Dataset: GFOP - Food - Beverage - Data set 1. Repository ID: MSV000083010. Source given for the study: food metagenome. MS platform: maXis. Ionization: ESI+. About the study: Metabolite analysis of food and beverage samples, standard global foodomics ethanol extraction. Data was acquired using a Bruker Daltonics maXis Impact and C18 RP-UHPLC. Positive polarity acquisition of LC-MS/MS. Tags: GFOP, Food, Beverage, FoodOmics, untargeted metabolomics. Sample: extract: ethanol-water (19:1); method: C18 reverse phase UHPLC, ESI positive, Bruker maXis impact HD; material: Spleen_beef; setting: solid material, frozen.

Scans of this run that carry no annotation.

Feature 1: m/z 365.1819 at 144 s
+++ (>30%): [124.0867 136.0757 227.1153]
++ (5-30%): [70.0669 91.0563 119.0489 120.0811 235.1191 263.1101 356.1564]

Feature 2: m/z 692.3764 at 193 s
+++ (>30%): [169.0970 213.0859 240.1334 241.0813 342.1293 413.1652]
++ (5-30%): [141.1016 259.0910 311.1696 360.1393]

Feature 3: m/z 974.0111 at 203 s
+++ (>30%): [240.1331 342.1271 360.1391 413.1654 431.1758 974.0106]
++ (5-30%): [414.1671 670.3003 758.4261 758.9258]

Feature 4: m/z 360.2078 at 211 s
+++ (>30%): [156.1013 201.1222]
++ (5-30%): [86.0964 141.1014 183.1122 202.1253]
+ (<5%): [88.0390 184.0965 213.1225]

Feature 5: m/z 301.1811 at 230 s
+++ (>30%): [86.0983 116.0724 158.1202]
++ (5-30%): [70.0671 159.1245]
+ (<5%): [117.0754]

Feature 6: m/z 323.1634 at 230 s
+++ (>30%): [226.1090 323.1635]
++ (5-30%): [138.0553]
+ (<5%): [226.0649 227.1079]

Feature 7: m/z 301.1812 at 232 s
+++ (>30%): [86.0984 116.0725 158.1204]
++ (5-30%): [70.0675 117.0762 159.1236]

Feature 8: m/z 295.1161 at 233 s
+++ (>30%): [85.0129 102.0389 120.0827]
++ (5-30%): [121.0858 146.0991 166.0889 192.1055 206.0681]
+ (<5%): [172.0793]

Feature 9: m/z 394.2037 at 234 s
+++ (>30%): [120.0823 201.1266]
++ (5-30%): [86.0990 141.1043 156.1047 166.0879 183.1152 184.1009 202.1286 229.1219]

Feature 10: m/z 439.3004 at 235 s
+++ (>30%): [183.1525 211.1476]
++ (5-30%): [70.0673 86.0984 116.0728 184.1566 212.1526 229.1591 324.2348 326.2126]

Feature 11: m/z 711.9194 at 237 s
+++ (>30%): [211.1477 453.2520 501.7802 550.3070 550.8087 711.9185]
++ (5-30%): [183.1518 453.7530 502.2807 551.3091]

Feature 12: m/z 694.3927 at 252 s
+++ (>30%): [213.1202]
++ (5-30%): [70.0650 110.0704 116.0687 129.1003 195.1076 214.1217 391.2297 502.2960 503.2991]

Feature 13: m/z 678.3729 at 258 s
+++ (>30%): [129.0998 136.0738 622.0201]
++ (5-30%): [86.0946 120.0779 159.1105 187.1040 240.1303 282.1746 678.3734]

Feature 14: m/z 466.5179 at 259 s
+++ (>30%): [110.0693 120.0781]
++ (5-30%): [70.0648 86.0939 141.1001 169.0953 175.1142 183.1450 267.1049 364.1543]

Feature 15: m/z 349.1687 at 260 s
+++ (>30%): [116.0678 120.0790]
++ (5-30%): [121.0804 206.1141]
+ (<5%): [70.0658]

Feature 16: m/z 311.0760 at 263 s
+++ (>30%): [108.0427 156.0090 156.0740]
++ (5-30%): [92.0483 154.0583 155.0662 173.0554 218.0190 245.0998 311.0763]

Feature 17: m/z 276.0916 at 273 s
+++ (>30%): [156.0667 184.0983]
++ (5-30%): [100.0405 128.0534 158.0288 174.0618 175.0328 185.1029 202.0547]
+ (<5%): [142.0878]

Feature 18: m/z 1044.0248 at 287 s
+++ (>30%): [213.1204 310.1751 407.2264 456.2075]
++ (5-30%): [129.1021 359.1513 408.2302 438.2655 457.2080 1044.0345]

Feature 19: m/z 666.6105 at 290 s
+++ (>30%): [622.0240]
++ (5-30%): [84.0806 120.0799 129.1006 136.0762 623.0259]
+ (<5%): [70.0655 86.0944 110.0712 243.1318]

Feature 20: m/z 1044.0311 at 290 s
+++ (>30%): [213.1216 310.1728 407.2242]
++ (5-30%): [86.0954 129.1016 408.2315 438.2658 591.3152 1041.4960 1044.0427]

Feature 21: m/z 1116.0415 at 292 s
+++ (>30%): [682.2950 683.3005 1116.0371]
++ (5-30%): [213.1201 585.2438 684.3035 945.4728 945.7141 1041.5052 1041.7805]

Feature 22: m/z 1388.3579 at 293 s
+++ (>30%): [1388.3571]
++ (5-30%): [1041.2677 1245.6221 1245.9580 1246.2896 1382.3557 1382.6787 1383.0090]
+ (<5%): [1041.7700 1245.2893]

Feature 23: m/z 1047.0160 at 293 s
+++ (>30%): [230.1102 450.1915 1042.2687 1042.5176 1042.7725 1043.0236 1043.2783 1047.0150]
++ (5-30%): [935.7208 1043.5170]

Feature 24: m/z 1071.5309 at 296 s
+++ (>30%): [456.2052]
++ (5-30%): [323.1682 359.1526 457.2080 778.4059]
+ (<5%): [778.9099]

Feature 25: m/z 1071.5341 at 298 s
+++ (>30%): [456.2044]
++ (5-30%): [86.0959 195.1124 359.1485 457.2101 462.2590 538.2810 778.4167 778.9039 1070.0339]

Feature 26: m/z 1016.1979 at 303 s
+++ (>30%): [310.1805 407.2346]
++ (5-30%): [195.1158 213.1250 266.1519 408.2361 591.3231 598.2915 738.3898 863.4370]

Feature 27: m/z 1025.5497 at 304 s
+++ (>30%): [407.2321 553.3017 554.3042 1025.5487]
++ (5-30%): [195.1136 213.1259 310.1780 408.2335 456.2486 722.9031]

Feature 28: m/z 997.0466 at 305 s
+++ (>30%): [438.2740 997.0435]
++ (5-30%): [244.1665 341.2216 439.2774 722.8990 723.4019]
+ (<5%): [195.1142 440.2808]

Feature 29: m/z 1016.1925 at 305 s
+++ (>30%): [213.1246 310.1783 407.2323]
++ (5-30%): [195.1111 266.1519 408.2365 591.3175 598.2753 711.3533 863.4158]

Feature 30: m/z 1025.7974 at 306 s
+++ (>30%): [407.2304 553.2997 1025.7926]
++ (5-30%): [213.1242 266.1523 310.1785 408.2337 456.2481 554.3029 868.4390]

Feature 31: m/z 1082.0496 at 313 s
+++ (>30%): [667.3333 668.3366 1082.0504]
++ (5-30%): [473.2314 535.2809 570.2833 650.3103 669.3400 778.4061 778.9077]

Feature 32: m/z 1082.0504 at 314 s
+++ (>30%): [667.3322 668.3367 1082.0511]
++ (5-30%): [438.2664 535.2808 570.2837 650.3015 669.3464 778.4086 778.9168]

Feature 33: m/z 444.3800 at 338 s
+++ (>30%): [444.3798]
++ (5-30%): [159.1153 187.1457 213.1610 426.3648]
+ (<5%): [107.0840 131.0811 173.1261 199.1450 409.3420]

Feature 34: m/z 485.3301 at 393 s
+++ (>30%): [130.0490 147.0747 184.0716]
++ (5-30%): [84.0462 148.0760 185.0745 201.0870 211.2021 218.1107 268.2234]

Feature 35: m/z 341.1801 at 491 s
+++ (>30%): [341.1792]
++ (5-30%): [148.0053 241.0759]

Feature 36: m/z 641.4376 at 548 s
+++ (>30%): [641.4373]
++ (5-30%): [389.2506]
+ (<5%): [283.2690]

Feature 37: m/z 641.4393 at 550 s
+++ (>30%): [641.4363]
++ (5-30%): [621.4332]
+ (<5%): [505.3397]

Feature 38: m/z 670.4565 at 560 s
+++ (>30%): [670.4576]
++ (5-30%): [622.0353]
+ (<5%): [175.1390 282.2814 667.4098 668.4026]

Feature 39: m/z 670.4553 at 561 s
+++ (>30%): [670.4555]
++ (5-30%): [668.4058]
+ (<5%): [389.2538 623.0322 667.4023]

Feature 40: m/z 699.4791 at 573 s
+++ (>30%): [699.4780]
++ (5-30%): [184.0720]
+ (<5%): [157.1114 311.2910 313.1974 367.3168 697.4294]

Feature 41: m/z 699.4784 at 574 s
+++ (>30%): [699.4779]
++ (5-30%): [184.0737]
+ (<5%): [175.1317 389.2482 447.2962 599.4961]

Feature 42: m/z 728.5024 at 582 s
+++ (>30%): [184.0742 728.4988]
++ (5-30%): [389.2547]
+ (<5%): [117.0920 175.1333 339.2880]

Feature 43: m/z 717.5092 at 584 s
+++ (>30%): [184.0743]
++ (5-30%): [117.0905 175.1326 313.2027 389.2516 447.2980 505.3402 563.3773 575.5050 577.5135]

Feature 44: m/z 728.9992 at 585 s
+++ (>30%): [184.0735 728.9992]
++ (5-30%): [727.4933]
+ (<5%): [117.0902 186.1235 340.2883 447.2908 505.3358 621.4271 727.4142]

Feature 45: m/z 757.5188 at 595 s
+++ (>30%): [184.0737 757.5195]
++ (5-30%): [755.4607]
+ (<5%): [185.0776]

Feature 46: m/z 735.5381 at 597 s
+++ (>30%): [184.0741]
++ (5-30%): [108.0863 137.1072 175.1326 733.5565]

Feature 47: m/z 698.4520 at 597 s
+++ (>30%): [698.4535]
++ (5-30%): [184.0773 417.2366 675.4458]
+ (<5%): [601.5275 675.9456]

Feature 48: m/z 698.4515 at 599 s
+++ (>30%): [698.4520]
++ (5-30%): [184.0743 675.9467]
+ (<5%): [311.2970 533.3322 675.4539 676.4585]

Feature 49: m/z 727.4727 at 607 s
+++ (>30%): [727.4749]
++ (5-30%): [184.0718 704.4771]
+ (<5%): [81.0304 339.2919 475.2894 533.3313 704.9816 705.4760]

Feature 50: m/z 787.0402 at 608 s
+++ (>30%): [787.0430]
++ (5-30%): [184.0737 785.5305]
+ (<5%): [117.0881 175.1376 185.0756 389.2472 447.2967 563.3831 651.5342]

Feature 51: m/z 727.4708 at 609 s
+++ (>30%): [727.4738]
++ (5-30%): [184.0758 704.4794]
+ (<5%): [200.1225 203.1297 339.2857 417.2488 475.2979 533.3281 704.9746]

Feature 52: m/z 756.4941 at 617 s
+++ (>30%): [184.0735 756.4946]
+ (<5%): [417.2452 475.2915 649.4145 707.4570 733.4968 733.9930]

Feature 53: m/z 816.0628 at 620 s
+++ (>30%): [816.0637]
++ (5-30%): [184.0735 814.5547]
+ (<5%): [186.1249 337.1053 389.2519 447.2984 563.3715 621.4246 679.5751]

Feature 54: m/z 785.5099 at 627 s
+++ (>30%): [184.0743 785.5159]
+ (<5%): [185.0788 200.1188 203.1287 417.2495 533.3322 591.3676 762.5184 783.5730]

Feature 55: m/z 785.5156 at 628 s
+++ (>30%): [184.0738 785.5136]
+ (<5%): [87.0455 157.1256 261.1701 417.2488 475.2887 591.3732 762.5122 763.0177]

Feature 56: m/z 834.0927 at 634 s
+++ (>30%): [184.0741]
++ (5-30%): [117.0909 175.1333 233.1751 389.2534 447.2966 505.3383 563.3774 621.4186 679.4647]

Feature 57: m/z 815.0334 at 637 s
+++ (>30%): [815.0375]
++ (5-30%): [184.0724 591.3720]
+ (<5%): [200.1217 417.2479 475.2878 533.3346 649.3987 707.4510 765.5010]

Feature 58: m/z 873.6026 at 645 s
+++ (>30%): [873.6035]
+ (<5%): [99.0801 157.1023 233.1770 331.2191 447.2937 563.3764 621.4203 679.4655 737.4968]

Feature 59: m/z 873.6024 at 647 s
+++ (>30%): [873.6041]
+ (<5%): [117.0919 157.1027 215.1450 273.1887 447.2964 563.3780 621.4214 679.4662 737.5138]

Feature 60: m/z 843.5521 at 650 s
+++ (>30%): [843.5568]
++ (5-30%): [475.2867 533.3405 707.4590 765.5048]
+ (<5%): [157.1248 200.1196 417.2481 591.3785 649.4304]
